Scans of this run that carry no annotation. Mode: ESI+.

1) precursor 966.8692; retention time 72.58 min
Product m/z = 617.6612, 620.6882, 621.7245, 681.6973, 682.7252, 683.7463, 685.6473, 709.8021, 949.1628, 950.0555
Relative intensity = 10, 23, 15, 8, 8, 10, 6, 8, 11, 100

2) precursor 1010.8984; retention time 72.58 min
Product m/z = 95.0844, 97.1000, 109.0999, 121.0997, 123.1153, 135.1151, 601.5110, 627.5258, 711.6194, 713.6347
Relative intensity = 70, 28, 48, 45, 31, 35, 64, 34, 88, 100

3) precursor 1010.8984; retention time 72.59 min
Product m/z = 599.5293, 601.5560, 627.5710, 683.6285, 685.7310, 687.6855, 711.6447, 713.6587, 975.8997, 993.9323
Relative intensity = 7, 13, 13, 8, 9, 8, 32, 20, 8, 100

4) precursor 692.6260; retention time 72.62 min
Product m/z = 184.0765, 291.2209, 309.3233, 369.3681, 437.3688, 505.4550, 656.6938, 657.7134, 674.6476, 675.7234
Relative intensity = 76, 5, 6, 100, 7, 6, 5, 6, 33, 72

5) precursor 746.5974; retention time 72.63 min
Product m/z = 183.9655, 185.0689, 547.4402, 605.5919, 688.4445, 728.8268, 729.6558
Relative intensity = 100, 2, 5, 12, 2, 7, 4

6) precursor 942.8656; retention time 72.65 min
Product m/z = 591.6685, 592.6289, 593.6586, 615.6819, 642.7518, 643.7269, 659.6255, 686.7566, 925.1268, 925.9133
Relative intensity = 4, 12, 13, 7, 5, 6, 4, 3, 10, 100

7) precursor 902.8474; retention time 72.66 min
Product m/z = 95.0844, 109.0997, 121.0995, 135.1147, 184.0706, 265.2488, 601.5133, 603.5262, 605.5430, 629.5400
Relative intensity = 15, 10, 12, 7, 52, 18, 9, 100, 9, 8

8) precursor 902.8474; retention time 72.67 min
Product m/z = 523.7368, 784.9470, 838.6283, 843.8073, 865.9478, 866.6683, 874.1334, 883.9070, 884.9421, 885.8898
Relative intensity = 30, 39, 44, 95, 33, 67, 32, 47, 100, 49

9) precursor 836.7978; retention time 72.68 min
Product m/z = 538.3185, 675.7443, 698.5643, 722.6483, 724.7157, 790.7399, 808.1888, 808.9242, 818.5701, 819.9827
Relative intensity = 100, 64, 61, 54, 63, 99, 70, 50, 50, 79

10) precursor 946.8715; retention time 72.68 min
Product m/z = 95.0845, 97.1001, 109.0999, 111.1155, 121.0997, 123.1154, 135.1151, 149.1306, 647.5890, 673.6044
Relative intensity = 100, 50, 69, 27, 36, 36, 33, 20, 29, 23

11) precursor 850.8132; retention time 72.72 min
Product m/z = 184.0329, 521.9380, 549.6394, 551.7634, 576.7272, 577.6305, 654.5211, 791.6321, 818.1394, 832.9414
Relative intensity = 44, 26, 13, 43, 14, 100, 13, 25, 13, 13

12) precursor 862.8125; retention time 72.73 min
Product m/z = 494.3948, 563.6331, 577.5124, 582.3608, 589.4797, 591.7014, 634.8613, 826.9108, 844.8363, 845.9474
Relative intensity = 40, 37, 30, 34, 87, 28, 27, 35, 100, 33

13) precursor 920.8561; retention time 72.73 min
Product m/z = 95.0844, 97.1000, 109.0998, 184.0708, 591.5258, 605.5414, 619.5571, 621.5730, 633.5727, 647.5879
Relative intensity = 50, 28, 32, 42, 39, 33, 68, 56, 42, 100

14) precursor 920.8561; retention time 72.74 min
Product m/z = 355.3007, 565.7260, 587.5835, 588.6925, 613.5964, 635.6622, 636.7577, 663.5964, 664.5505, 861.6117
Relative intensity = 28, 75, 66, 31, 54, 100, 45, 77, 72, 46

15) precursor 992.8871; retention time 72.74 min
Product m/z = 314.8977, 315.8973, 316.8997, 398.9900, 399.9912, 400.9916, 622.9581, 623.9652, 640.9681, 641.9689
Relative intensity = 32, 24, 34, 91, 60, 100, 63, 23, 90, 32

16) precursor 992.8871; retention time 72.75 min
Product m/z = 624.9160, 635.7491, 639.6909, 643.7073, 645.7980, 707.6285, 710.6669, 735.6698, 974.2931, 975.8998
Relative intensity = 3, 5, 3, 7, 19, 3, 3, 4, 8, 100

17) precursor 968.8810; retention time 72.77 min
Product m/z = 599.5710, 619.6456, 621.6215, 680.7343, 686.7841, 908.0083, 908.7083, 950.0239, 950.9895, 951.9445
Relative intensity = 11, 18, 19, 12, 13, 13, 24, 57, 88, 100

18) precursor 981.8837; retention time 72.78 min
Product m/z = 574.6323, 575.5492, 577.6388, 671.6249, 921.8806, 925.7273, 939.9851, 946.1748, 963.7144, 964.5569
Relative intensity = 23, 16, 19, 29, 23, 21, 18, 27, 100, 20

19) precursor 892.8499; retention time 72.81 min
Product m/z = 564.6094, 565.7029, 591.6801, 592.6790, 593.6948, 605.7540, 618.6283, 619.6427, 875.2542, 875.8861
Relative intensity = 19, 18, 24, 27, 40, 9, 25, 39, 13, 100

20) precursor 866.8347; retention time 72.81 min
Product m/z = 539.6564, 565.7087, 566.6821, 567.6413, 579.6910, 592.6742, 593.6099, 807.7828, 848.9182, 849.9305
Relative intensity = 9, 32, 22, 18, 11, 51, 73, 9, 15, 100

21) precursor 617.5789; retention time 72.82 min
Product m/z = 95.0844, 97.1000, 109.0997, 111.1154, 121.0995, 123.1153, 125.1308, 135.1150, 137.1307, 617.5798
Relative intensity = 28, 100, 21, 50, 11, 11, 10, 9, 5, 10

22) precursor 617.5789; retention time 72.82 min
Product m/z = 149.0316, 177.0527, 205.1857, 289.2212, 307.3258, 317.2304, 335.2464, 351.3126, 363.4024, 599.6692
Relative intensity = 14, 19, 15, 44, 86, 38, 100, 12, 14, 27

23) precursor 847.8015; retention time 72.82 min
Product m/z = 95.0844, 97.0999, 103.0739, 109.0999, 111.1151, 124.9984, 184.0709, 185.0743, 257.2443, 285.2754
Relative intensity = 9, 16, 4, 7, 7, 4, 100, 13, 14, 15

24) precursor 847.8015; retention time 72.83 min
Product m/z = 285.3015, 537.6185, 551.5398, 563.5680, 565.5899, 577.5872, 579.5497, 591.6086, 605.4991, 619.7166
Relative intensity = 2, 9, 4, 47, 12, 3, 15, 100, 3, 6

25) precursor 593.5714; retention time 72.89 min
Product m/z = 95.0844, 96.0879, 97.1000, 98.1034, 109.0998, 111.1155, 121.0996, 123.1151, 310.3053, 593.5742
Relative intensity = 52, 13, 100, 22, 25, 35, 16, 13, 22, 20

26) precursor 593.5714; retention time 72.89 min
Product m/z = 183.2244, 211.2361, 281.2481, 290.3318, 291.3447, 308.3525, 309.3500, 310.3807, 323.3262, 324.3207
Relative intensity = 31, 31, 46, 43, 40, 84, 100, 95, 34, 48

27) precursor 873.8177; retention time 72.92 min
Product m/z = 563.5548, 577.6163, 589.5995, 591.5751, 603.6050, 605.6132, 617.6194, 619.6703, 631.5950, 645.6699
Relative intensity = 49, 8, 21, 80, 15, 14, 100, 12, 15, 9

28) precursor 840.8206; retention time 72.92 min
Product m/z = 184.0270, 459.3467, 502.4421, 655.6727, 729.9945, 780.9452, 786.0144, 822.9821, 823.7743, 824.8594
Relative intensity = 39, 21, 60, 53, 33, 37, 26, 100, 62, 34

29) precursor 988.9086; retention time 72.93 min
Product m/z = 95.0844, 97.1000, 109.0999, 265.2491, 266.2525, 604.5299, 605.5327, 687.6165, 688.6218, 689.6260
Relative intensity = 34, 18, 24, 18, 16, 45, 38, 21, 83, 100

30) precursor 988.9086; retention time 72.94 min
Product m/z = 603.5759, 604.5815, 605.6010, 661.6978, 687.6919, 688.6672, 689.7040, 715.7380, 970.9084, 972.0704
Relative intensity = 19, 52, 52, 17, 28, 97, 100, 18, 16, 67

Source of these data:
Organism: Homo sapiens
Acquired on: LTQ Orbitrap Velos
Treatment: mock infection
Material: cultured lung cells, lipid extract
Method: lipidomics LC-MS/MS, positive mode, C18 column, LTQ Orbitrap Velos
Time: 7 h
Extract: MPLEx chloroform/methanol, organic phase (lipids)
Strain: Calu-3
Project: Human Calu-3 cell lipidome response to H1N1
